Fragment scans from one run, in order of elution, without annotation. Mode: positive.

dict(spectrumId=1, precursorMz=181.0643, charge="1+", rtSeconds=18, peaks=[(56.965, 1), (99.091, 2), (110.057, 3), (116.965, 2), (123.042, 16), (130.981, 2), (140.068, 3), (158.016, 5), (159.013, 25), (176.979, 2), (181.063, 100)])

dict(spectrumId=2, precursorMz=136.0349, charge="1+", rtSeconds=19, peaks=[(91.054, 6), (97.007, 15), (99.003, 12), (113.019, 43), (122.019, 100), (136.035, 32)])

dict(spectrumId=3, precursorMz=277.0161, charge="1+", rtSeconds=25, peaks=[(181.979, 11), (199.990, 15), (207.958, 5), (225.969, 45), (243.980, 13), (254.000, 69), (272.011, 100)])

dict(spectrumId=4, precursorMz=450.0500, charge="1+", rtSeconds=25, peaks=[(70.020, 5), (82.976, 6), (85.997, 6), (86.976, 5), (219.816, 6), (225.968, 8), (237.821, 7), (243.151, 6), (254.000, 58), (269.973, 11), (272.011, 100), (386.984, 13), (404.995, 24), (433.025, 8)])

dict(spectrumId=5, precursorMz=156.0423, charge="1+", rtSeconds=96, peaks=[(72.937, 51), (74.097, 15), (90.948, 37), (108.958, 9), (113.964, 90), (114.967, 9), (115.964, 10), (130.063, 16), (131.974, 66), (132.959, 4), (132.976, 4), (133.974, 4), (156.042, 100)])

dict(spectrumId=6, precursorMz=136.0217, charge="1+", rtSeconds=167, peaks=[(55.898, 2), (55.935, 2), (91.054, 12), (107.049, 9), (136.022, 100)])

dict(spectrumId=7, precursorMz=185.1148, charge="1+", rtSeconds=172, peaks=[(84.960, 100), (102.970, 27), (120.981, 18), (143.997, 5), (145.090, 5), (162.007, 25), (180.018, 6), (185.115, 83)])

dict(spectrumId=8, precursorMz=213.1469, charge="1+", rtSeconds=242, peaks=[(52.042, 4), (78.094, 3), (84.960, 8), (85.018, 4), (88.076, 17), (99.850, 4), (129.048, 6), (131.930, 7), (141.001, 17), (145.042, 5), (149.940, 33), (213.145, 100)])

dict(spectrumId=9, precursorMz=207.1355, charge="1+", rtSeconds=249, peaks=[(84.960, 100), (102.970, 25), (115.964, 10), (116.052, 7), (120.981, 9), (125.986, 13), (143.997, 28), (149.060, 10), (207.136, 26)])

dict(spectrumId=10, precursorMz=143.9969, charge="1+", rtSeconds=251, peaks=[(56.965, 6), (62.930, 4), (70.013, 4), (79.018, 36), (84.960, 44), (88.023, 40), (97.008, 11), (102.970, 15), (120.024, 11), (120.981, 9), (121.966, 21), (122.019, 100)])

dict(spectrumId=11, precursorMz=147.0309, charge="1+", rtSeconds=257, peaks=[(64.928, 8), (97.008, 8), (122.019, 10), (123.964, 61), (124.015, 100), (142.026, 17)])

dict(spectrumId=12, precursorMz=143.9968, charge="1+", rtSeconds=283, peaks=[(56.965, 8), (62.929, 6), (70.013, 5), (79.018, 50), (84.960, 53), (88.023, 48), (97.008, 10), (97.028, 5), (102.970, 12), (120.024, 11), (120.981, 10), (121.966, 30), (122.019, 100)])

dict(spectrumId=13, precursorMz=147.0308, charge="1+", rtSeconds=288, peaks=[(64.928, 15), (97.007, 7), (105.954, 8), (122.019, 11), (123.964, 79), (124.015, 100), (142.025, 18)])

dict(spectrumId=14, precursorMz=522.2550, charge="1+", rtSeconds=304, peaks=[(504.246, 40), (505.250, 6), (522.256, 100)])

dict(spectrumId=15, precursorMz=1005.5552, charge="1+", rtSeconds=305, peaks=[(126.022, 3), (323.273, 5), (341.284, 5), (504.245, 100), (505.248, 11), (522.258, 25), (629.259, 6)])

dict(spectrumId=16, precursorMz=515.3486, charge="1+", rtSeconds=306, peaks=[(81.070, 4), (126.022, 52), (135.117, 6), (149.132, 4), (213.165, 4), (323.271, 15), (341.284, 25), (466.299, 100), (467.303, 13)])

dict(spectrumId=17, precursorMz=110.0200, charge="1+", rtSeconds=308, peaks=[(67.055, 18), (72.937, 3), (77.999, 4), (81.070, 5), (87.004, 100), (96.009, 20), (97.010, 4)])

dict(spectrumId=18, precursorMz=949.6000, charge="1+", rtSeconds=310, peaks=[(121.101, 4), (126.022, 73), (135.117, 10), (149.133, 4), (163.148, 3), (177.128, 3), (208.064, 3), (323.274, 16), (341.284, 25), (466.298, 100), (467.301, 10)])

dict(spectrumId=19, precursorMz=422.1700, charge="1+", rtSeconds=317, peaks=[(57.763, 6), (69.710, 6), (78.220, 5), (136.239, 6), (222.339, 6), (296.648, 7), (333.643, 7), (382.135, 14), (400.147, 39), (422.167, 100)])

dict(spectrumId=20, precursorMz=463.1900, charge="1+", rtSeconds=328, peaks=[(124.983, 7), (422.167, 38), (423.171, 8), (440.178, 100), (441.181, 14), (458.191, 29)])

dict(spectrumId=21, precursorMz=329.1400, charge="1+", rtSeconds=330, peaks=[(57.070, 26), (59.973, 4), (85.065, 7), (98.984, 4), (117.965, 4), (126.022, 15), (175.039, 33), (176.972, 3), (190.140, 4), (195.000, 4), (205.160, 4), (217.087, 8), (227.070, 95), (228.074, 6), (245.081, 100), (245.105, 6), (246.085, 7)])

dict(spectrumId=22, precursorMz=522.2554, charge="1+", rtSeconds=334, peaks=[(504.245, 40), (505.246, 4), (522.256, 100)])

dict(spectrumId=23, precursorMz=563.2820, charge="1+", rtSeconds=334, peaks=[(504.245, 27), (522.256, 100), (523.260, 17), (540.267, 48), (541.269, 7)])

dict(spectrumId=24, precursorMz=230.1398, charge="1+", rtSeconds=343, peaks=[(84.960, 11), (106.922, 3), (148.087, 6), (192.911, 4), (210.922, 4), (230.140, 100)])

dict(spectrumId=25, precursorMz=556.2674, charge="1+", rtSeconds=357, peaks=[(126.022, 11), (466.299, 6), (467.301, 4), (510.262, 100), (511.265, 10), (556.268, 40)])

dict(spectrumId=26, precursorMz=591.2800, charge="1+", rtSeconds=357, peaks=[(92.907, 6), (148.962, 7), (292.008, 7), (435.232, 8), (504.244, 76), (522.256, 100), (523.262, 10), (540.264, 14), (555.745, 7)])

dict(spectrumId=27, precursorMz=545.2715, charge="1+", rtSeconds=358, peaks=[(504.244, 57), (505.251, 9), (522.256, 100), (523.260, 12), (540.267, 26)])

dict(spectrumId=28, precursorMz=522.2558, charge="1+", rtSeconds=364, peaks=[(184.949, 3), (225.029, 4), (387.652, 4), (431.815, 4), (488.450, 4), (504.246, 37), (522.257, 100)])

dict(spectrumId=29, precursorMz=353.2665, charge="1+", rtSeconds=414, peaks=[(80.948, 12), (95.016, 7), (124.086, 9), (230.141, 15), (353.266, 100)])

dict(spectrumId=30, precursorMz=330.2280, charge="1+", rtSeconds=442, peaks=[(153.004, 11), (155.019, 18), (171.014, 100), (172.014, 4), (221.102, 4), (223.118, 9), (239.113, 39), (307.211, 21)])

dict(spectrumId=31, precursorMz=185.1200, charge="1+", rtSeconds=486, peaks=[(60.045, 9), (60.961, 4), (84.960, 9), (114.957, 6), (116.972, 8), (120.965, 100), (121.966, 28), (132.967, 6), (143.981, 13), (152.955, 25), (173.791, 6), (175.971, 6)])

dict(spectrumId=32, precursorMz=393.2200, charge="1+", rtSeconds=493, peaks=[(80.870, 6), (80.948, 8), (143.151, 7), (158.938, 8), (184.837, 8), (200.217, 6), (208.087, 7), (274.711, 7), (284.076, 8), (300.786, 7), (307.135, 10), (309.151, 15), (311.168, 9), (324.229, 7), (327.161, 10), (329.176, 100), (347.187, 64)])

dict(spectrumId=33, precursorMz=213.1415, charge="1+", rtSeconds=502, peaks=[(88.076, 3), (90.903, 7), (129.048, 8), (131.930, 28), (145.043, 8), (148.944, 8), (148.969, 6), (149.940, 100), (167.951, 10), (172.956, 6), (195.131, 6), (213.142, 38)])

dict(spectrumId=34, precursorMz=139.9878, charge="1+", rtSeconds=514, peaks=[(57.935, 17), (72.937, 4), (74.097, 9), (98.961, 6), (116.972, 100), (139.988, 5)])

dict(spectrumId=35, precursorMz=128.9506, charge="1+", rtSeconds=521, peaks=[(55.935, 4), (59.931, 10), (72.937, 4), (77.001, 7), (85.007, 19), (85.040, 4), (86.006, 100), (88.076, 3), (95.012, 20), (98.014, 12), (111.968, 33), (112.967, 11), (118.967, 3), (128.951, 8)])

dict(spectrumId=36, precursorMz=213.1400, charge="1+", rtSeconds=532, peaks=[(83.086, 3), (88.076, 7), (90.903, 9), (129.048, 9), (131.930, 27), (145.043, 16), (148.944, 4), (149.940, 100), (167.951, 7), (195.131, 10), (213.142, 50)])

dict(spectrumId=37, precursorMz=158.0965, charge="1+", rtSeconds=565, peaks=[(57.070, 3), (76.933, 4), (89.999, 4), (94.944, 4), (102.091, 19), (117.960, 20), (135.970, 7), (135.981, 4), (158.097, 100)])

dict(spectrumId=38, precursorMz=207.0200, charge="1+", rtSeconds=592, peaks=[(115.964, 100), (133.975, 55), (165.991, 7), (184.002, 18)])

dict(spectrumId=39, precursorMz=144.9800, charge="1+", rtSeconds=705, peaks=[(62.929, 17), (103.956, 12), (121.966, 100)])

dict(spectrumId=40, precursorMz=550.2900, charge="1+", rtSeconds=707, peaks=[(63.025, 4), (64.978, 6), (74.082, 3), (75.048, 3), (79.938, 3), (90.977, 100), (158.964, 41), (205.038, 4), (226.952, 44), (277.910, 4)])

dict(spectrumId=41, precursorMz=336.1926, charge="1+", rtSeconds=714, peaks=[(118.122, 2), (124.087, 15), (148.086, 2), (164.036, 2), (213.114, 45), (218.869, 15), (219.901, 3), (230.140, 4), (232.870, 3), (248.878, 3), (254.140, 9), (271.175, 2), (272.866, 5), (278.139, 3), (288.792, 3), (289.881, 5), (290.877, 18), (295.166, 5), (308.898, 3), (336.193, 100)])

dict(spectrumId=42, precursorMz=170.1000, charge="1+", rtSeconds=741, peaks=[(55.935, 7), (70.958, 6), (72.045, 4), (72.937, 4), (88.968, 13), (89.071, 6), (90.948, 4), (106.979, 5), (123.966, 4), (128.951, 78), (128.971, 3), (141.970, 3), (146.961, 100), (147.970, 4), (170.096, 16)])

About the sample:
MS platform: Q Exactive
Study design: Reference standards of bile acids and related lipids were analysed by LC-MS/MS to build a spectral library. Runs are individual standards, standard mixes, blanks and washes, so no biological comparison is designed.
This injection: method: C18 reverse phase, positive ESI, Q Exactive; run type: standard
Project: ONR Primary Bile acids
